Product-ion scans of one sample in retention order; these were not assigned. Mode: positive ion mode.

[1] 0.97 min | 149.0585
82.0401 <3>; 95.1209 <32>; 111.9741 <19>; 130.9801 <28>; 131.9717 <25>; 149.0583 <100>.

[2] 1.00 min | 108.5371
77.5006 <55>; 86.5063 <43>; 97.5149 <28>; 98.5115 <100>; 99.0165 <36>; 99.3590 <10>.

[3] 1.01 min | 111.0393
87.0036 <67>; 88.0246 <66>; 96.0101 <85>; 97.0247 <13>; 99.0154 <94>; 99.1233 <26>; 100.0134 <87>; 100.0368 <100>; 106.0140 <61>; 106.0366 <75>; 108.9530 <34>.

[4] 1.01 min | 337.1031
102.0281 <56>; 161.8272 <45>; 199.0702 <25>; 206.0956 <26>; 263.0476 <34>; 267.1258 <34>; 273.0850 <43>; 280.0341 <36>; 283.0728 <30>; 295.0232 <37>; 300.8634 <18>; 313.0601 <25>; 318.0605 <34>; 335.1967 <17>; 337.1065 <100>.

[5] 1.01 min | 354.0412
131.0849 <55>; 141.9960 <100>; 154.0011 <37>; 167.0273 <52>; 179.0148 <33>; 203.0532 <43>; 207.0041 <35>; 209.0398 <42>; 224.1101 <59>; 262.0362 <46>; 267.0405 <50>; 268.0428 <42>; 310.0355 <20>; 310.9357 <45>; 311.0408 <65>; 311.1706 <15>; 312.0339 <88>; 321.0456 <18>; 322.0972 <22>; 337.0226 <51>; 339.3294 <35>; 350.8212 <5>.

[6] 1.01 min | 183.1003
95.0105 <39>; 97.9718 <54>; 115.9810 <29>; 124.0466 <54>; 141.9588 <74>; 143.9642 <30>; 148.9746 <32>; 155.0736 <31>; 156.1375 <42>; 159.9697 <100>; 163.9712 <12>; 165.0932 <32>; 172.9809 <30>; 177.9756 <35>; 183.0992 <89>.

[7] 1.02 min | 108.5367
98.5129 <100>; 107.0153 <20>.

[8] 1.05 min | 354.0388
135.0103 <100>; 140.9624 <60>; 156.0106 <89>; 157.0801 <39>; 179.0225 <50>; 197.0762 <80>; 199.0138 <49>; 205.0491 <81>; 209.1228 <86>; 215.0898 <54>; 224.0353 <66>; 233.0903 <77>; 267.0506 <70>; 287.0396 <59>; 295.1935 <90>; 311.0380 <73>; 312.0158 <51>; 313.0417 <50>; 317.8438 <9>; 319.3376 <63>; 337.0367 <64>; 354.0411 <54>.

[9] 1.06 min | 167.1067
109.0628 <70>; 116.9634 <52>; 119.1602 <7>; 131.8323 <12>; 133.9982 <80>; 139.9823 <51>; 143.9640 <32>; 143.9950 <42>; 149.0214 <60>; 149.0894 <100>; 151.0351 <75>; 151.1041 <59>; 167.1038 <69>.

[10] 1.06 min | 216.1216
99.0440 <95>; 163.0735 <24>; 173.0800 <76>; 179.1077 <76>; 183.1045 <100>; 184.9518 <54>; 188.0849 <41>; 197.1169 <88>; 199.0895 <58>; 200.2018 <95>.

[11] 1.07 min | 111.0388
87.0053 <80>; 88.0226 <13>; 99.0124 <100>.

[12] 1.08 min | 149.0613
88.9427 <51>; 105.0317 <84>; 122.0157 <23>; 122.1101 <49>; 133.0565 <54>; 149.0597 <100>.

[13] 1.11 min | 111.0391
87.0045 <38>; 87.5105 <23>; 91.8020 <7>; 97.5286 <37>; 98.5114 <100>; 99.0132 <28>; 99.5096 <25>; 108.5197 <22>; 108.5362 <25>; 109.5181 <42>.

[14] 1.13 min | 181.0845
95.9779 <40>; 113.9637 <65>; 121.0667 <53>; 123.0521 <41>; 123.0742 <51>; 135.0889 <64>; 139.9588 <38>; 141.9579 <100>; 157.9759 <44>; 159.9701 <95>; 165.0598 <49>; 181.0874 <39>.

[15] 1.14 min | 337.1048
133.9960 <58>; 196.1330 <79>; 223.2239 <24>; 228.9148 <74>; 235.0583 <48>; 268.0002 <41>; 293.1002 <39>; 319.2952 <61>; 324.2411 <30>; 335.1782 <45>; 337.1084 <100>.

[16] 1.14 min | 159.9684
97.0638 <37>; 97.9682 <100>; 113.9644 <31>; 114.0918 <38>; 116.0002 <38>; 118.0626 <40>; 125.9847 <50>; 131.9738 <37>; 141.0919 <54>; 141.9603 <86>; 142.0977 <32>; 142.9592 <52>; 143.0710 <45>; 143.9998 <39>; 159.9690 <52>.

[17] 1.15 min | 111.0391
87.0072 <45>; 88.0208 <29>; 91.0359 <9>; 96.0071 <29>; 99.0106 <100>; 100.0331 <67>; 107.0213 <22>.

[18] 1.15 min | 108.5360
96.0110 <100>; 98.9135 <63>; 99.0856 <17>.

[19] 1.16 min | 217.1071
130.1261 <63>; 136.9507 <32>; 141.0522 <24>; 165.0879 <48>; 167.0117 <63>; 174.0754 <23>; 183.1046 <11>; 189.1088 <40>; 190.1490 <33>; 197.0110 <32>; 199.0924 <46>; 200.0894 <28>; 201.1059 <42>; 204.0542 <27>; 217.1094 <100>.

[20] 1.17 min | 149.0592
113.9644 <31>; 115.0749 <54>; 129.0421 <60>; 133.0839 <42>; 149.0601 <100>.

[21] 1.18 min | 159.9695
95.0840 <42>; 113.9644 <40>; 114.0960 <35>; 125.9847 <42>; 130.9915 <61>; 137.9856 <52>; 138.0393 <8>; 141.9532 <37>; 159.9727 <100>.

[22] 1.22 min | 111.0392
74.9784 <36>; 79.0161 <93>; 87.0016 <71>; 97.0246 <60>; 97.0911 <88>; 98.8819 <25>; 99.0124 <54>; 100.0280 <100>; 104.8585 <23>; 108.0458 <26>; 111.0378 <56>.

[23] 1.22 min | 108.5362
87.0127 <40>; 90.9449 <52>; 95.9817 <50>; 98.5123 <100>.

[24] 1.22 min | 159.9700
84.9592 <51>; 113.9665 <40>; 115.9038 <34>; 131.9785 <42>; 137.9902 <65>; 141.0899 <45>; 141.9576 <38>; 143.1066 <35>; 146.0418 <56>; 159.9676 <100>.

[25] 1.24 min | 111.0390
87.0090 <35>; 88.0218 <45>; 96.0118 <100>; 97.0304 <37>; 99.0144 <50>; 108.0210 <48>.

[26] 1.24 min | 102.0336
79.0168 <100>; 88.0223 <37>; 90.9543 <19>; 94.0459 <26>; 97.0253 <25>.

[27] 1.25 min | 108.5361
90.9486 <64>; 96.0109 <100>; 98.9945 <45>.

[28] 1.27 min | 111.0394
87.0048 <86>; 88.0244 <93>; 91.0264 <100>; 97.0265 <13>; 99.0112 <78>; 100.1013 <36>; 111.0432 <70>.

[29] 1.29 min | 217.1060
95.0492 <33>; 97.1029 <43>; 123.1161 <41>; 147.0575 <43>; 155.0685 <40>; 171.0253 <33>; 171.0721 <42>; 176.9381 <57>; 183.0939 <26>; 189.0240 <39>; 192.1665 <5>; 199.1009 <25>; 199.1317 <29>; 217.1043 <100>.

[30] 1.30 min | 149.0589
105.0348 <36>; 116.9743 <27>; 119.0822 <42>; 130.0127 <33>; 149.0624 <100>.

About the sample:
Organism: Homo sapiens
Acquired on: maXis
Extract: ethanol-water (1:1)
Material: skin swab
Clinical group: healthy
Method: C18 reverse phase, ESI positive, maXis
Dataset: Metabolites of psoriasis vs healthy skin Pilot study
